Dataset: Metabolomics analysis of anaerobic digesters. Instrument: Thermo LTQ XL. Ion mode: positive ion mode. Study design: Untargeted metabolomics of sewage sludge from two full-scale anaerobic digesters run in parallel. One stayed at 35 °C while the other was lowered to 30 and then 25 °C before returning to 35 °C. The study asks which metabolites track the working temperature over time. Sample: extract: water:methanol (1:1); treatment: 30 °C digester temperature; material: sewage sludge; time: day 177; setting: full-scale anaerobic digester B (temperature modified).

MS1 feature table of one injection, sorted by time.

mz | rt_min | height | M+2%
386.238 | 6.02 | 1.0e4 | -
114.892 | 6.02 | 7.9e3 | -
274.266 | 6.03 | 2.1e4 | -
65.019 | 6.03 | 1.0e4 | -
113.071 | 6.03 | 9.4e3 | -
144.982 | 6.05 | 9.0e4 | -
60.044 | 6.06 | 3.0e5 | -
340.144 | 6.06 | 1.7e4 | -
80.993 | 6.06 | 1.2e4 | -
214.988 | 6.06 | 1.0e4 | -
433.283 | 6.08 | 8.9e3 | -
371.052 | 6.08 | 8.6e3 | -
168.933 | 6.09 | 1.1e4 | -
275.277 | 6.11 | 3.9e5 | -
266.053 | 6.11 | 1.3e5 | -
104.992 | 6.11 | 3.1e4 | -
113.070 | 6.11 | 1.6e4 | -
386.238 | 6.11 | 1.0e4 | -
242.080 | 6.11 | 9.9e3 | -
404.249 | 6.11 | 9.4e3 | -
206.024 | 6.11 | 8.3e3 | -
251.069 | 6.11 | 7.9e3 | -
250.080 | 6.12 | 3.0e4 | -
269.107 | 6.12 | 2.4e4 | -
136.940 | 6.12 | 1.2e4 | -
274.287 | 6.12 | 1.1e4 | -
453.209 | 6.12 | 1.1e4 | -
455.200 | 6.12 | 1.1e4 | -
390.037 | 6.12 | 1.1e4 | -
432.280 | 6.14 | 3.2e4 | -
96.922 | 6.14 | 1.9e4 | -
113.047 | 6.14 | 1.7e4 | -
229.095 | 6.14 | 1.3e4 | -
493.144 | 6.14 | 1.0e4 | -
379.147 | 6.17 | 1.7e4 | -
455.172 | 6.17 | 8.8e3 | -
424.363 | 6.17 | 7.6e3 | -
287.116 | 6.19 | 5.0e4 | -
112.895 | 6.19 | 2.2e4 | -
455.174 | 6.19 | 1.3e4 | -
496.197 | 6.19 | 1.2e4 | -
275.271 | 6.19 | 7.5e3 | -
339.141 | 6.20 | 1.1e5 | -
81.988 | 6.20 | 2.8e4 | -
114.091 | 6.20 | 1.7e4 | -
267.057 | 6.20 | 1.3e4 | -
287.154 | 6.20 | 1.2e4 | -
268.052 | 6.20 | 1.1e4 | -
112.055 | 6.22 | 1.2e4 | -
455.159 | 6.22 | 1.0e4 | -
378.321 | 6.22 | 7.6e3 | -
64.015 | 6.23 | 3.6e5 | -
104.992 | 6.23 | 4.7e4 | -
495.194 | 6.23 | 4.5e4 | -
120.966 | 6.23 | 2.3e4 | -
274.267 | 6.23 | 1.8e4 | -
164.106 | 6.23 | 1.0e4 | -
230.102 | 6.25 | 9.2e3 | -
469.204 | 6.26 | 1.3e4 | -
111.066 | 6.28 | 1.7e4 | -
152.054 | 6.29 | 1.2e4 | -
325.072 | 6.29 | 8.5e3 | -
286.150 | 6.31 | 9.6e4 | -
228.092 | 6.31 | 9.0e3 | -
468.389 | 6.31 | 7.8e3 | -
522.595 | 6.32 | 2.3e4 | -
494.564 | 6.32 | 1.5e4 | -
96.922 | 6.34 | 1.1e4 | -
345.177 | 6.34 | 8.9e3 | -
318.300 | 6.35 | 9.0e4 | -
165.109 | 6.35 | 2.6e4 | -
112.052 | 6.35 | 2.4e4 | -
455.177 | 6.35 | 1.9e4 | -
455.202 | 6.35 | 1.6e4 | -
550.627 | 6.35 | 1.6e4 | -
228.093 | 6.35 | 1.2e4 | -
344.228 | 6.35 | 7.9e3 | -
457.195 | 6.37 | 2.4e4 | -
113.071 | 6.37 | 1.1e4 | -
341.157 | 6.37 | 1.1e4 | -
124.086 | 6.40 | 2.2e4 | -
60.044 | 6.41 | 2.7e5 | -
453.333 | 6.41 | 1.4e4 | -
430.264 | 6.41 | 9.7e3 | -
153.053 | 6.41 | 9.3e3 | -
373.351 | 6.41 | 8.3e3 | -
190.012 | 6.43 | 1.3e4 | -
183.062 | 6.43 | 8.9e3 | -
397.294 | 6.43 | 8.7e3 | -
300.201 | 6.43 | 8.3e3 | -
113.054 | 6.44 | 2.4e4 | -
475.306 | 6.44 | 1.3e4 | -
246.242 | 6.44 | 8.0e3 | -
254.175 | 6.46 | 3.5e4 | -
448.275 | 6.46 | 9.7e3 | -
153.059 | 6.47 | 2.3e4 | -
120.966 | 6.47 | 2.0e4 | -
290.086 | 6.49 | 2.9e4 | -
81.988 | 6.49 | 1.5e4 | -
308.058 | 6.49 | 8.7e3 | -
105.042 | 6.49 | 7.8e3 | -
498.400 | 6.50 | 1.2e4 | -
511.395 | 6.52 | 1.4e5 | -
326.378 | 6.52 | 8.0e4 | -
381.152 | 6.53 | 1.1e4 | -
279.159 | 6.53 | 1.0e4 | -
306.060 | 6.55 | 1.1e5 | -
475.292 | 6.55 | 1.1e4 | -
477.331 | 6.56 | 5.3e4 | -
475.315 | 6.56 | 3.9e4 | -
120.966 | 6.56 | 1.4e4 | -
81.044 | 6.56 | 1.0e4 | -
475.342 | 6.58 | 2.0e4 | -
453.326 | 6.58 | 1.2e4 | -
415.324 | 6.58 | 1.1e4 | -
546.399 | 6.58 | 1.0e4 | -
526.430 | 6.58 | 1.0e4 | -
668.618 | 6.58 | 9.7e3 | -
60.044 | 6.59 | 2.4e5 | -
286.310 | 6.59 | 1.1e4 | -
511.188 | 6.59 | 8.8e3 | -
101.071 | 6.61 | 1.4e5 | -
268.098 | 6.61 | 1.4e4 | -
326.157 | 6.61 | 1.1e4 | -
60.044 | 6.62 | 3.1e5 | -
252.108 | 6.62 | 9.8e3 | -
95.024 | 6.62 | 8.5e3 | -
471.182 | 6.64 | 5.3e4 | -
476.305 | 6.64 | 4.4e4 | -
342.212 | 6.64 | 2.8e4 | -
332.331 | 6.64 | 2.2e4 | -
356.388 | 6.64 | 2.2e4 | -
497.234 | 6.64 | 2.1e4 | -
83.060 | 6.64 | 1.7e4 | -
487.176 | 6.64 | 1.5e4 | -
363.141 | 6.64 | 9.0e3 | -
378.321 | 6.64 | 8.7e3 | -
394.352 | 6.64 | 8.4e3 | -
474.290 | 6.64 | 7.8e3 | -
244.092 | 6.65 | 1.8e5 | -
64.015 | 6.65 | 1.5e5 | -
287.116 | 6.65 | 5.2e4 | -
282.048 | 6.65 | 2.0e4 | -
459.350 | 6.65 | 1.6e4 | -
360.222 | 6.65 | 1.4e4 | -
419.276 | 6.65 | 1.2e4 | -
266.074 | 6.65 | 1.1e4 | -
365.178 | 6.67 | 7.6e3 | -
406.202 | 6.68 | 1.6e5 | -
302.268 | 6.68 | 7.6e3 | -
118.086 | 6.70 | 5.6e4 | -
304.299 | 6.70 | 4.7e4 | -
165.109 | 6.70 | 4.4e4 | -
176.139 | 6.70 | 2.4e4 | -
124.087 | 6.70 | 1.6e4 | -
334.295 | 6.70 | 1.5e4 | -
302.145 | 6.70 | 1.1e4 | -
178.125 | 6.70 | 7.8e3 | -
101.071 | 6.71 | 2.2e5 | -
358.343 | 6.71 | 3.8e4 | -
356.352 | 6.71 | 2.2e4 | -
290.274 | 6.71 | 1.7e4 | -
266.054 | 6.71 | 1.6e4 | -
274.237 | 6.71 | 1.2e4 | -
411.321 | 6.71 | 8.6e3 | -
194.541 | 6.71 | 7.8e3 | -
64.015 | 6.73 | 1.4e5 | -
276.279 | 6.73 | 3.0e4 | -
223.074 | 6.73 | 9.0e3 | -
300.289 | 6.74 | 8.4e4 | -
274.263 | 6.76 | 7.1e4 | -
274.279 | 6.77 | 1.4e5 | -
274.299 | 6.77 | 1.8e4 | -
212.118 | 6.77 | 1.0e4 | -
463.302 | 6.77 | 8.2e3 | -
274.284 | 6.79 | 5.6e4 | -
274.297 | 6.79 | 2.1e4 | -
83.060 | 6.79 | 2.0e4 | -
274.142 | 6.80 | 2.3e4 | -
274.251 | 6.80 | 2.1e4 | -
272.258 | 6.82 | 7.1e4 | 66
274.289 | 6.82 | 4.3e4 | -
330.311 | 6.82 | 2.9e4 | -
274.281 | 6.83 | 1.0e5 | -
274.287 | 6.83 | 4.2e4 | -
151.096 | 6.83 | 8.5e3 | -
368.425 | 6.85 | 3.2e5 | -
131.162 | 6.85 | 8.2e3 | -
242.284 | 6.86 | 1.9e5 | -
60.044 | 6.88 | 2.8e5 | -
275.271 | 6.88 | 4.1e4 | -
258.242 | 6.88 | 2.4e4 | -
340.393 | 6.88 | 1.6e4 | -
306.080 | 6.88 | 1.2e4 | -
325.069 | 6.88 | 8.2e3 | -
322.054 | 6.89 | 4.3e4 | -
274.238 | 6.89 | 1.9e4 | -
275.283 | 6.89 | 1.8e4 | -
274.246 | 6.89 | 1.6e4 | -
112.888 | 6.89 | 1.3e4 | -
242.237 | 6.89 | 1.1e4 | -
260.258 | 6.89 | 8.1e3 | -
274.293 | 6.91 | 2.3e4 | -
312.362 | 6.91 | 1.0e4 | -
284.098 | 6.92 | 1.9e5 | -
274.267 | 6.92 | 9.6e4 | -
541.261 | 6.92 | 1.6e4 | -
101.071 | 6.94 | 3.4e5 | -
520.331 | 6.94 | 3.7e4 | -
326.067 | 6.95 | 7.5e3 | -
246.242 | 6.97 | 5.5e4 | -
274.260 | 6.97 | 3.3e4 | -
274.262 | 6.97 | 2.6e4 | -
83.060 | 6.97 | 1.4e4 | -
313.154 | 6.97 | 1.4e4 | -
81.044 | 6.97 | 1.2e4 | -
536.326 | 6.97 | 1.2e4 | -
556.405 | 6.97 | 8.1e3 | -
287.116 | 6.98 | 5.6e4 | -
165.109 | 6.98 | 4.6e4 | -
330.336 | 6.98 | 3.7e4 | -
284.331 | 6.98 | 2.7e4 | -
275.272 | 6.98 | 1.7e4 | -
521.335 | 6.98 | 1.2e4 | -
112.050 | 7.00 | 2.5e4 | -
328.321 | 7.00 | 2.5e4 | -
325.072 | 7.00 | 9.8e3 | -
170.128 | 7.00 | 9.1e3 | -
359.371 | 7.00 | 8.0e3 | -
60.044 | 7.01 | 3.0e5 | -
64.015 | 7.01 | 1.7e5 | -
171.143 | 7.01 | 8.7e3 | -
256.299 | 7.03 | 1.4e4 | -
362.326 | 7.04 | 4.0e4 | -
247.246 | 7.04 | 9.4e3 | -
276.277 | 7.04 | 8.6e3 | -
325.228 | 7.04 | 8.1e3 | -
105.042 | 7.04 | 7.9e3 | -
316.321 | 7.04 | 7.7e3 | -
244.263 | 7.06 | 1.6e5 | -
302.305 | 7.06 | 6.3e4 | -
370.331 | 7.06 | 3.9e4 | -
429.318 | 7.07 | 2.1e4 | -
228.268 | 7.09 | 4.0e4 | -
371.265 | 7.09 | 1.6e4 | -
411.321 | 7.09 | 1.0e4 | -
526.430 | 7.09 | 1.0e4 | -
165.109 | 7.10 | 9.0e4 | -
358.368 | 7.10 | 2.6e4 | -
164.106 | 7.10 | 2.6e4 | -
393.247 | 7.10 | 1.6e4 | -
314.269 | 7.10 | 8.9e3 | -
214.253 | 7.12 | 1.5e4 | -
114.091 | 7.12 | 1.1e4 | -
371.334 | 7.12 | 1.0e4 | -
164.115 | 7.12 | 9.8e3 | -
83.060 | 7.13 | 1.4e4 | -
409.221 | 7.13 | 1.1e4 | -
260.258 | 7.13 | 9.2e3 | -
146.095 | 7.13 | 9.2e3 | -
430.321 | 7.13 | 7.9e3 | -
200.237 | 7.15 | 4.6e4 | -
218.211 | 7.15 | 4.1e4 | -
278.211 | 7.15 | 8.3e3 | -
372.347 | 7.16 | 4.3e4 | -
199.180 | 7.16 | 9.0e3 | -
225.134 | 7.16 | 8.2e3 | -
564.358 | 7.18 | 3.1e4 | -
258.279 | 7.18 | 2.5e4 | -
286.119 | 7.18 | 2.3e4 | -
262.201 | 7.18 | 1.5e4 | -
60.044 | 7.19 | 3.6e5 | -
79.989 | 7.19 | 3.1e5 | -
246.206 | 7.19 | 1.6e5 | -
288.253 | 7.19 | 1.1e5 | -
186.221 | 7.19 | 7.0e4 | -
74.096 | 7.19 | 6.8e4 | -
123.091 | 7.21 | 2.3e5 | -
585.286 | 7.21 | 1.4e4 | -
415.324 | 7.21 | 8.1e3 | -
334.295 | 7.22 | 1.0e5 | -
112.895 | 7.22 | 2.1e4 | -
373.350 | 7.24 | 1.3e4 | -
178.125 | 7.24 | 1.3e4 | -
403.230 | 7.24 | 7.5e3 | -
136.940 | 7.25 | 1.4e4 | -
81.987 | 7.25 | 1.3e4 | -
392.254 | 7.25 | 1.2e4 | -
66.148 | 7.25 | 9.3e3 | -
164.049 | 7.25 | 7.5e3 | -
463.302 | 7.27 | 8.7e3 | -
247.209 | 7.28 | 2.2e4 | -
111.066 | 7.28 | 1.1e4 | -
130.158 | 7.30 | 1.8e5 | -
164.115 | 7.30 | 1.5e4 | -
326.305 | 7.31 | 1.0e4 | -
523.302 | 7.31 | 8.6e3 | -
165.109 | 7.33 | 6.6e4 | -
679.490 | 7.33 | 1.8e4 | -
59.061 | 7.33 | 1.8e4 | -
124.086 | 7.33 | 1.3e4 | -
104.992 | 7.33 | 1.1e4 | -
629.314 | 7.34 | 1.4e4 | -
391.284 | 7.34 | 7.6e3 | -
101.072 | 7.36 | 1.2e4 | -
325.072 | 7.36 | 1.1e4 | -
376.226 | 7.37 | 9.2e3 | -
165.109 | 7.39 | 7.9e4 | -
608.383 | 7.39 | 3.8e4 | -
102.074 | 7.39 | 2.4e4 | -
321.151 | 7.39 | 1.8e4 | -
279.158 | 7.39 | 1.6e4 | -
146.093 | 7.39 | 1.6e4 | -
297.126 | 7.39 | 1.3e4 | -
438.379 | 7.39 | 9.4e3 | -
192.141 | 7.40 | 2.6e4 | -
280.173 | 7.40 | 1.7e4 | -
325.072 | 7.40 | 1.2e4 | -
337.126 | 7.40 | 1.1e4 | -
455.348 | 7.40 | 9.5e3 | -
289.256 | 7.40 | 9.1e3 | -
228.232 | 7.42 | 1.2e4 | -
274.237 | 7.43 | 1.6e4 | -
378.321 | 7.43 | 1.2e4 | -
60.044 | 7.45 | 3.8e5 | -
64.015 | 7.45 | 1.7e5 | -
279.170 | 7.45 | 9.1e4 | -
399.358 | 7.45 | 2.0e4 | -
204.141 | 7.45 | 1.1e4 | -
165.109 | 7.46 | 5.8e4 | -
625.549 | 7.48 | 1.3e4 | -
345.188 | 7.48 | 1.2e4 | -
580.352 | 7.48 | 1.1e4 | -
77.071 | 7.48 | 9.4e3 | -
287.116 | 7.49 | 9.7e4 | -
268.096 | 7.49 | 1.7e4 | -
319.115 | 7.51 | 4.8e4 | -
81.987 | 7.51 | 1.6e4 | -
329.149 | 7.51 | 1.2e4 | -
81.044 | 7.51 | 9.3e3 | -
340.259 | 7.52 | 1.5e5 | -
738.568 | 7.52 | 6.3e4 | -
698.485 | 7.52 | 4.7e4 | -
298.185 | 7.52 | 4.2e4 | -
359.216 | 7.52 | 1.4e4 | -
96.921 | 7.52 | 1.3e4 | -
194.551 | 7.52 | 9.4e3 | -
652.410 | 7.53 | 2.5e4 | -
378.238 | 7.53 | 2.2e4 | -
679.489 | 7.53 | 2.0e4 | -
701.514 | 7.53 | 1.8e4 | -
701.467 | 7.53 | 1.3e4 | -
351.250 | 7.53 | 1.2e4 | -
360.731 | 7.53 | 8.0e3 | -
753.434 | 7.55 | 4.4e4 | -
265.154 | 7.55 | 3.8e4 | -
358.270 | 7.55 | 2.9e4 | -
780.454 | 7.55 | 1.4e4 | -
546.398 | 7.55 | 8.2e3 | -
361.229 | 7.56 | 5.3e4 | -
260.222 | 7.56 | 1.8e4 | -
197.164 | 7.56 | 1.5e4 | -
673.341 | 7.56 | 1.2e4 | -
199.180 | 7.56 | 9.9e3 | -
114.091 | 7.58 | 1.9e4 | -
207.159 | 7.58 | 1.7e4 | -
359.247 | 7.58 | 1.1e4 | -
398.002 | 7.58 | 1.1e4 | -
60.044 | 7.59 | 3.8e5 | -
435.250 | 7.61 | 1.7e4 | -
325.072 | 7.61 | 1.4e4 | -
523.301 | 7.61 | 1.0e4 | -
359.223 | 7.62 | 3.1e4 | -
286.106 | 7.62 | 1.4e4 | -
280.173 | 7.62 | 1.3e4 | -
60.044 | 7.64 | 3.4e5 | -
164.106 | 7.64 | 3.8e4 | -
755.431 | 7.64 | 1.4e4 | -
378.321 | 7.64 | 1.1e4 | -
146.980 | 7.64 | 1.1e4 | -
372.347 | 7.64 | 9.4e3 | -
158.012 | 7.64 | 9.1e3 | -
326.066 | 7.65 | 1.4e4 | -
268.098 | 7.67 | 1.8e4 | -
286.108 | 7.67 | 1.6e4 | -
318.181 | 7.67 | 1.4e4 | -
358.224 | 7.67 | 7.9e3 | -
79.989 | 7.68 | 3.8e5 | -
155.154 | 7.68 | 3.3e4 | -
463.302 | 7.68 | 1.4e4 | -
737.564 | 7.70 | 1.5e5 | -
165.109 | 7.70 | 9.6e4 | -
247.209 | 7.70 | 2.2e4 | -
289.097 | 7.70 | 1.4e4 | -
717.367 | 7.70 | 1.0e4 | -
438.378 | 7.70 | 9.4e3 | -
112.895 | 7.71 | 2.1e4 | -
105.042 | 7.71 | 1.0e4 | -
696.437 | 7.73 | 1.2e4 | -
112.896 | 7.74 | 1.6e4 | -
